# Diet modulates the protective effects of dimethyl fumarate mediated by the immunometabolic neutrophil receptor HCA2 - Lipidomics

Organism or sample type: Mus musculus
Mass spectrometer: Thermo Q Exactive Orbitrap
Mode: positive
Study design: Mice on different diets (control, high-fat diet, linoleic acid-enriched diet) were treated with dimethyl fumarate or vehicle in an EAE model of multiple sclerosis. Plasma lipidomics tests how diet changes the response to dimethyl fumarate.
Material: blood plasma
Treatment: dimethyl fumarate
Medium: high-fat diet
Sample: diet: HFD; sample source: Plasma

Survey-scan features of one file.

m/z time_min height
1555.1495 9.66 5.7e6
1717.1177 9.66 3.9e6
1626.1769 9.66 3.4e6
341.3041 9.66 3.3e6
1796.0974 9.66 3.3e6
1530.1418 9.66 2.0e6
785.6488 9.66 1.9e6
1551.1509 9.72 9.7e6
601.5184 9.72 8.1e6
1519.1799 9.72 6.9e6
716.5582 9.72 1.9e6
1740.1067 9.72 9.8e5
692.5585 9.79 4.8e6
834.6829 9.79 4.1e6
1664.1539 9.79 4.0e6
835.5364 9.79 2.8e6
1693.1207 9.79 2.3e6
743.6074 9.79 1.3e6
931.5256 9.79 1.2e6
1606.1737 9.83 1.1e7
1580.1607 9.83 1.1e7
1631.1830 9.83 9.2e6
788.5565 9.83 5.2e6
1652.1608 9.83 3.2e6
1683.1385 9.83 2.9e6
1627.1464 9.83 2.9e6
774.5438 9.83 2.9e6
1659.1367 9.83 2.6e6
796.6629 9.83 2.2e6
796.5242 9.83 2.2e6
1742.1255 9.83 7.2e5
863.5631 9.89 4.7e6
1648.1386 9.89 1.9e6
632.5247 9.89 1.2e6
1681.1168 9.89 1.0e6
898.5498 9.89 1.0e6
1216.8542 9.89 9.5e5
780.5903 9.89 7.7e5
1694.1990 9.89 4.9e5
885.5460 9.94 4.3e6
845.5873 9.94 2.0e6
812.5426 9.94 1.4e6
814.5703 9.94 1.3e6
848.5388 9.94 6.3e5
721.5070 9.99 9.2e6
780.5526 9.99 8.6e6
570.5470 9.99 8.2e6
439.2029 9.99 4.9e6
1482.0163 9.99 4.7e6
701.4091 9.99 4.1e6
1495.0228 9.99 3.5e6
1460.0320 9.99 3.1e6
844.6209 9.99 2.7e6
1473.0426 9.99 2.5e6
1448.0352 9.99 1.9e6
625.5191 10.05 9.6e6
882.5974 10.05 6.7e6
751.5479 10.05 3.6e6
804.5526 10.05 3.5e6
788.5197 10.05 2.9e6
609.5240 10.05 2.1e6
1223.8878 10.05 1.0e6
764.5578 10.09 6.4e6
886.6313 10.09 6.4e6
1457.0135 10.09 4.4e6
1431.0379 10.09 2.9e6
651.5353 10.09 2.9e6
1436.0352 10.09 2.1e6
682.5385 10.09 2.0e6
687.4958 10.09 1.2e6
1540.1721 10.15 8.4e6
792.5537 10.15 7.5e6
1562.1904 10.15 5.9e6
1552.1695 10.15 4.7e6
1536.1760 10.15 4.5e6
862.5561 10.15 3.4e6
1576.1636 10.15 3.0e6
1574.1535 10.15 1.8e6
1550.1449 10.15 1.3e6
1197.8719 10.15 1.2e6
776.5588 10.15 7.7e5
1582.1814 10.21 1.1e7
1578.1840 10.21 9.5e6
718.5749 10.21 9.2e6
1566.1903 10.21 7.6e6
820.5785 10.21 4.8e6
900.5697 10.21 3.8e6
1557.1745 10.21 3.5e6
1534.1218 10.21 2.7e6
1627.1820 10.21 2.3e6
1608.6647 10.21 1.2e6
740.5567 10.21 1.2e6
1217.3712 10.21 1.0e6
1620.1915 10.26 6.7e6
1560.1244 10.26 1.9e6
874.5558 10.26 1.7e6
1229.3771 10.26 1.1e6
1621.6721 10.26 1.0e6
1628.1981 10.33 9.9e6
750.5438 10.33 7.3e6
1602.1793 10.33 6.4e6
1666.1742 10.33 6.3e6
1647.2065 10.33 5.0e6
1650.1717 10.33 3.2e6
1632.1975 10.33 3.0e6
1558.1159 10.33 2.0e6
1653.1719 10.33 1.5e6
862.6282 10.39 9.7e6
924.5699 10.39 7.9e6
835.6864 10.39 4.9e6
1565.2032 10.39 4.8e6
872.5549 10.39 4.1e6
1640.1622 10.39 3.9e6
1641.6652 10.39 3.6e6
1628.6713 10.39 1.4e6
1211.8700 10.39 9.2e5
629.5500 10.43 1.0e7
906.6051 10.43 4.2e6
1492.1171 10.43 3.1e6
1624.1472 10.43 2.1e6
1581.1993 10.43 1.9e6
1591.6500 10.43 1.8e6
1225.3724 10.43 1.7e6
1236.8738 10.43 1.5e6
1540.1275 10.43 1.5e6
1685.1541 10.43 1.3e6
1616.1589 10.50 1.1e7
843.5832 10.50 7.1e6
1504.1673 10.50 7.0e6
1566.1371 10.50 4.0e6
1528.1632 10.50 3.5e6
1554.1801 10.50 3.4e6
1187.3624 10.50 3.1e6
1527.1521 10.50 2.0e6
1637.1508 10.50 1.1e6
1586.1330 10.55 5.6e6
1530.1701 10.55 4.4e6
850.5522 10.55 4.2e6
1579.6536 10.55 3.1e6
1428.8545 10.55 2.9e6
1199.8638 10.55 2.7e6
1946.9350 10.55 2.6e6
1491.1892 10.55 2.6e6
1611.1309 10.55 2.5e6
864.6365 10.55 1.1e6
658.5400 10.61 1.1e7
1531.6533 10.61 1.0e7
2301.7194 10.61 9.9e6
1162.3559 10.61 9.0e6
1921.9295 10.61 5.6e6
641.5142 10.61 5.6e6
848.6157 10.61 5.5e6
2339.7330 10.61 4.0e6
1533.1627 10.61 3.7e6
1959.9380 10.61 3.2e6
2326.7287 10.61 3.1e6
771.5728 10.61 2.8e6
798.5444 10.61 2.6e6
1934.9349 10.61 1.8e6
1649.1526 10.61 1.6e6
1935.9432 10.67 6.5e6
1555.6541 10.67 4.3e6
1957.9366 10.67 2.6e6
1175.3648 10.67 2.5e6
1573.6368 10.67 1.6e6
1958.4373 10.67 1.3e6
2378.7474 10.73 5.6e6
2380.7789 10.79 6.0e6
2011.4692 10.79 4.7e6
2415.7646 10.79 3.3e6
2424.7643 10.79 1.8e6
2433.7917 10.84 7.4e6
2835.5809 10.84 7.0e6
2013.9928 10.84 6.8e6
2418.7911 10.84 5.9e6
757.6252 10.84 5.6e6
2835.0797 10.84 5.4e6
1621.4219 10.84 5.2e6
1602.1453 10.84 5.0e6
792.5600 10.84 4.0e6
603.5354 10.84 3.8e6
1606.2065 10.84 3.7e6
405.2930 10.84 3.3e6
405.0424 10.84 3.1e6
1612.1490 10.84 3.1e6
2420.2823 10.84 2.8e6
2024.9856 10.89 1.2e7
810.4773 10.89 1.0e7
2846.0744 10.89 4.7e6
2846.5763 10.89 4.5e6
1648.6588 10.89 4.4e6
1621.9767 10.89 4.0e6
1630.2176 10.89 3.8e6
2449.7693 10.89 2.5e6
2044.4628 10.89 2.2e6
2451.2758 10.89 1.7e6
2438.7844 10.89 1.6e6
2421.7679 10.89 1.3e6
2046.9756 10.94 8.3e6
2440.7704 10.94 7.5e6
2858.0611 10.94 4.8e6
2857.5677 10.94 4.6e6
822.0875 10.94 3.0e6
2044.9687 10.94 2.3e6
2456.7849 10.94 1.9e6
272.5271 10.94 1.8e6
1631.1877 10.99 9.2e6
1226.8875 10.99 8.7e6
1237.3791 10.99 7.0e6
2022.9651 10.99 3.4e6
1670.1622 10.99 1.5e6
2024.4809 11.05 9.5e6
2011.9738 11.05 7.1e6
1607.1829 11.05 7.1e6
2416.2655 11.05 6.6e6
1618.6758 11.05 6.1e6
1607.6818 11.05 5.9e6
796.6172 11.05 5.5e6
748.5874 11.05 4.8e6
1568.1646 11.05 2.5e6
1989.9719 11.09 1.1e7
634.5403 11.09 7.8e6
2404.7698 11.09 7.7e6
2391.7628 11.09 4.6e6
1999.4702 11.09 4.3e6
1580.1993 11.09 2.4e6
2383.7839 11.15 1.2e7
786.7200 11.15 1.0e7
1573.3697 11.15 5.0e6
786.8493 11.15 4.3e6
262.1956 11.15 1.5e6
269.8465 11.15 1.4e6
1985.9681 11.15 1.2e6
1964.9931 11.19 9.1e6
2752.0881 11.19 8.0e6
2751.5893 11.19 7.3e6
1975.9797 11.19 7.1e6
1571.9807 11.19 7.0e6
1572.4087 11.19 6.4e6
2776.0774 11.19 4.4e6
2368.7810 11.19 4.2e6
787.4844 11.19 4.0e6
393.0426 11.19 3.3e6
2762.0667 11.19 3.0e6
393.2934 11.19 2.9e6
2378.2639 11.19 2.8e6
2754.0836 11.19 2.6e6
2636.6444 11.19 2.3e6
262.0846 11.19 2.0e6
269.9178 11.19 1.4e6
2773.0733 11.24 3.1e6
1600.6575 11.24 2.8e6
1531.1491 11.24 2.0e6
264.5270 11.24 1.8e6
2389.7573 11.24 1.8e6
264.5827 11.24 1.2e6
1583.1854 11.28 9.4e6
1190.3922 11.28 7.6e6
1986.9658 11.28 7.3e6
797.5927 11.28 2.8e6
1560.1944 11.28 2.5e6
1605.2037 11.28 2.2e6
744.5549 11.28 1.7e6
818.6033 11.33 1.1e7
1586.6590 11.33 3.5e6
2021.4742 11.33 2.8e6
768.5846 11.33 1.4e6
653.5476 11.33 1.4e6
2012.9751 11.33 1.2e6
1201.3811 11.38 1.0e7
1576.1257 11.38 7.8e6
1586.1569 11.38 4.9e6
790.5323 11.38 3.6e6
684.5591 11.38 3.1e6
1606.6836 11.38 2.6e6
1597.6493 11.38 2.2e6
1192.8567 11.38 1.3e6
763.5959 11.38 1.2e6
1619.6751 11.38 1.1e6
753.6134 11.38 1.1e6
1619.1790 11.43 6.0e6
1662.1630 11.43 3.7e6
605.5507 11.43 2.9e6
809.0858 11.43 2.6e6
1213.3782 11.43 2.6e6
637.5544 11.43 2.2e6
1235.3766 11.43 2.1e6
1600.1162 11.43 2.0e6
1475.1056 11.43 1.9e6
1628.1689 11.43 1.8e6
806.5686 11.43 1.6e6
2024.4406 11.43 1.6e6
1468.8898 11.43 1.6e6
1569.1702 11.43 1.6e6
1270.3725 11.43 1.5e6
1631.1507 11.43 1.5e6
1638.1682 11.43 1.2e6
812.5202 11.43 1.0e6
1188.8796 11.43 8.9e5
1651.1636 11.43 7.7e5
824.5579 11.47 4.2e6
827.5898 11.47 2.2e6
611.5419 11.47 1.6e6
689.5155 11.47 1.0e6
845.6505 11.47 1.0e6
890.5882 11.47 9.8e5
1643.1677 11.47 9.7e5
1687.1684 11.47 9.2e5
1247.8783 11.47 8.2e5
848.6163 11.53 1.2e7
782.5708 11.53 7.1e6
893.5601 11.53 2.5e6
944.5582 11.53 2.1e6
900.5712 11.53 1.9e6
771.6423 11.53 1.5e6
745.6231 11.58 4.0e6
780.5509 11.58 8.7e5
1644.1895 11.63 1.1e7
835.6685 11.63 1.1e7
844.6190 11.63 4.0e6
1530.1467 11.63 3.0e6
884.6142 11.63 2.5e6
1668.1924 11.63 2.5e6
766.5364 11.63 2.3e6
846.6354 11.63 2.2e6
1442.8720 11.63 1.6e6
758.6063 11.63 1.5e6
1610.2166 11.69 5.9e6
752.5599 11.69 3.9e6
1632.2272 11.69 3.7e6
837.6855 11.69 3.6e6
1669.7031 11.69 3.1e6
1602.1381 11.69 2.9e6
1251.3948 11.69 2.9e6
874.5711 11.69 2.8e6
1685.2196 11.69 2.5e6
848.1046 11.69 2.2e6
1310.8954 11.69 2.1e6
1649.6857 11.69 1.6e6
859.0987 11.69 1.6e6
1654.2088 11.69 1.4e6
1636.6750 11.69 1.3e6
1246.4077 11.69 1.0e6
2062.9877 11.69 9.1e5
1228.3990 11.69 7.0e5
1599.2135 11.74 6.9e6
1264.4026 11.74 5.3e6
1276.4042 11.74 5.1e6
1556.1635 11.74 4.5e6
1660.2303 11.74 4.2e6
2506.8184 11.74 3.9e6
2102.0177 11.74 3.6e6
1682.2075 11.74 3.5e6
1694.7098 11.74 3.5e6
2100.5107 11.74 3.3e6
2077.5139 11.74 3.3e6
2088.0070 11.74 2.8e6
2076.0059 11.74 2.7e6
1586.2155 11.74 2.2e6
1657.7031 11.74 2.1e6
2064.5009 11.74 2.0e6
2123.0063 11.74 1.7e6
1729.2068 11.74 1.6e6
2070.4973 11.74 1.5e6
813.6844 11.74 1.5e6
1762.1971 11.74 1.5e6
2054.5016 11.74 1.4e6
1711.1859 11.74 1.3e6
1645.6983 11.74 1.2e6
1700.1635 11.74 1.1e6
836.1110 11.74 1.1e6
2057.4920 11.74 9.6e5
1686.1880 11.74 9.0e5
2052.9796 11.74 8.7e5
1625.6955 11.74 7.6e5
1646.2050 11.81 1.2e7
1252.4013 11.81 4.6e6
813.5409 11.81 2.9e6
2065.0087 11.81 1.9e6
1652.6740 11.81 1.6e6
1704.7021 11.81 1.4e6
1286.3979 11.81 1.3e6
1239.3943 11.81 1.2e6
2058.9917 11.81 1.2e6
1692.1916 11.81 1.2e6
1718.2047 11.81 1.1e6
1298.3968 11.81 1.1e6
1688.1866 11.81 9.9e5
2057.0009 11.81 9.8e5
1726.1975 11.81 9.4e5
1663.6958 11.81 8.0e5
797.6547 11.86 6.2e6
1588.1611 11.86 4.1e6
1738.1943 11.86 2.3e6
635.5397 11.86 2.2e6
1630.2150 11.86 1.7e6
847.0975 11.86 1.7e6
798.5411 11.86 1.7e6
1637.2368 11.86 1.6e6
842.6012 11.86 1.4e6
